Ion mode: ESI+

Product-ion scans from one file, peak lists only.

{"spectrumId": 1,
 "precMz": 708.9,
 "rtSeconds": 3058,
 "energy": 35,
 "data": [[588.5,100],[473.5,63],[700.1,54],[399.1,41],[583.2,37],[699.3,33],[286.1,31],[621.8,29],[635.4,21],[509.9,20],[268.1,19],[371.1,16],[575.5,16],[630.5,15],[303.2,12],[691.2,12],[566.5,11],[486.3,11],[565.4,11],[468.4,11],[408.8,10],[460.5,9]]}

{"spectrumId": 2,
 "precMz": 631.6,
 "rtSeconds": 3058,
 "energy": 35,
 "data": [[575.4,100],[613.1,39],[353.1,38],[460.3,34],[555.3,33],[345.2,30],[537.2,27],[502.5,22],[440.3,21],[274.3,16],[240.1,15],[325.2,10],[557.6,9],[258.1,8],[622.3,8],[422.3,7],[619.0,5],[371.3,4],[538.4,4],[614.4,4],[576.4,4],[616.9,4]]}

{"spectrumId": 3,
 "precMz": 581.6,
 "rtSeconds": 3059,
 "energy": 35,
 "data": [[501.1,100],[569.3,19],[509.1,13],[387.9,13],[502.0,13],[566.4,10],[558.7,10],[461.3,9],[457.3,9],[329.2,8],[567.3,7],[294.9,6],[456.6,5],[572.0,4],[515.9,4],[573.1,4],[565.5,4],[491.6,4],[472.1,3],[462.3,3],[452.6,3],[463.0,3]]}

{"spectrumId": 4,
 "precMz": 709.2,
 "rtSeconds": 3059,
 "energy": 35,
 "data": [[588.5,100],[700.1,75],[473.5,73],[399.2,48],[286.0,45],[583.2,44],[621.8,31],[566.5,26],[635.6,24],[468.1,23],[268.0,23],[509.9,22],[486.2,19],[699.3,19],[630.6,18],[575.4,17],[371.0,14],[303.3,13],[557.5,11],[690.9,11],[565.4,10],[345.4,9]]}

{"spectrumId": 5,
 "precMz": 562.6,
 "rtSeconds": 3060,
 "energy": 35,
 "data": [[553.7,100],[237.2,41],[542.2,32],[544.5,29],[553.0,27],[547.7,27],[550.8,27],[545.2,27],[543.8,23],[549.9,22],[518.0,18],[546.7,16],[554.7,14],[265.0,14],[505.4,14],[520.0,14],[552.4,14],[536.7,13],[517.3,13],[549.0,13],[504.5,12],[489.8,11]]}

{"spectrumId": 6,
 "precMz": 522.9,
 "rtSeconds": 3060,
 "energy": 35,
 "data": [[496.5,100],[513.2,82],[504.3,75],[510.5,73],[478.7,73],[505.3,63],[448.6,54],[497.6,54],[479.6,53],[514.0,48],[508.2,47],[450.7,45],[522.8,45],[514.7,40],[506.2,35],[511.7,33],[481.6,32],[458.7,31],[517.7,29],[516.5,28],[463.0,26],[463.9,26]]}

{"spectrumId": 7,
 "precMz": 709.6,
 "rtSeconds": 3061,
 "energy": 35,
 "data": [[588.5,100],[473.5,70],[399.2,51],[286.1,45],[583.2,43],[700.0,41],[700.7,38],[622.2,28],[589.5,26],[630.7,25],[268.1,22],[566.4,20],[509.9,18],[468.2,17],[635.7,16],[486.3,13],[575.5,13],[371.1,12],[691.2,11],[474.5,11],[621.4,11],[565.3,10]]}

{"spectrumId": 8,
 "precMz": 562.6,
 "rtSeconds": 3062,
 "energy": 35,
 "data": [[553.6,100],[237.1,67],[550.2,36],[542.1,32],[518.1,32],[552.9,31],[543.9,29],[547.4,28],[546.1,26],[544.9,22],[265.0,21],[552.0,19],[551.2,17],[554.7,17],[534.9,14],[518.9,13],[492.9,13],[497.5,12],[549.3,11],[501.4,10],[504.7,10],[556.1,10]]}

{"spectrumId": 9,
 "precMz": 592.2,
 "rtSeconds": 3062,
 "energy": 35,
 "data": [[577.0,100],[574.6,93],[573.8,82],[582.5,75],[550.4,61],[583.3,60],[580.4,59],[565.2,57],[527.9,44],[576.0,44],[523.6,36],[530.8,36],[536.1,33],[579.3,32],[534.9,31],[529.5,30],[428.3,28],[584.0,26],[547.2,25],[408.2,24],[510.3,22],[549.1,22]]}

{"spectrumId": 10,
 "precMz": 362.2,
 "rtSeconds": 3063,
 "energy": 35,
 "data": [[317.8,100],[361.8,49],[318.8,41],[352.8,32],[356.6,30],[343.9,30],[335.7,27],[338.8,27],[316.9,25],[358.5,24],[336.7,21],[335.0,21],[289.8,15],[324.8,15],[235.9,13],[359.3,13],[350.2,13],[306.9,13],[307.9,12],[320.8,11],[357.4,11],[288.7,10]]}

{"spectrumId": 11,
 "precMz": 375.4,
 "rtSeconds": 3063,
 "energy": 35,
 "data": [[357.1,100],[369.4,86],[331.0,83],[331.9,69],[246.8,59],[348.6,59],[364.6,44],[351.7,43],[363.3,42],[349.6,39],[247.9,36],[317.2,36],[264.8,36],[365.8,34],[375.6,33],[361.6,33],[303.0,32],[330.3,32],[372.4,32],[318.9,31],[309.0,30],[358.0,29]]}

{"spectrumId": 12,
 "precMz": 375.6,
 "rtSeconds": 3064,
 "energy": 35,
 "data": [[332.0,100],[357.0,67],[330.8,63],[246.7,56],[369.7,51],[351.9,45],[375.7,42],[264.7,40],[365.9,40],[348.9,38],[347.9,35],[366.8,34],[363.9,32],[358.1,32],[372.3,29],[364.7,26],[367.6,25],[334.0,25],[349.9,25],[363.1,21],[368.9,20],[330.1,19]]}
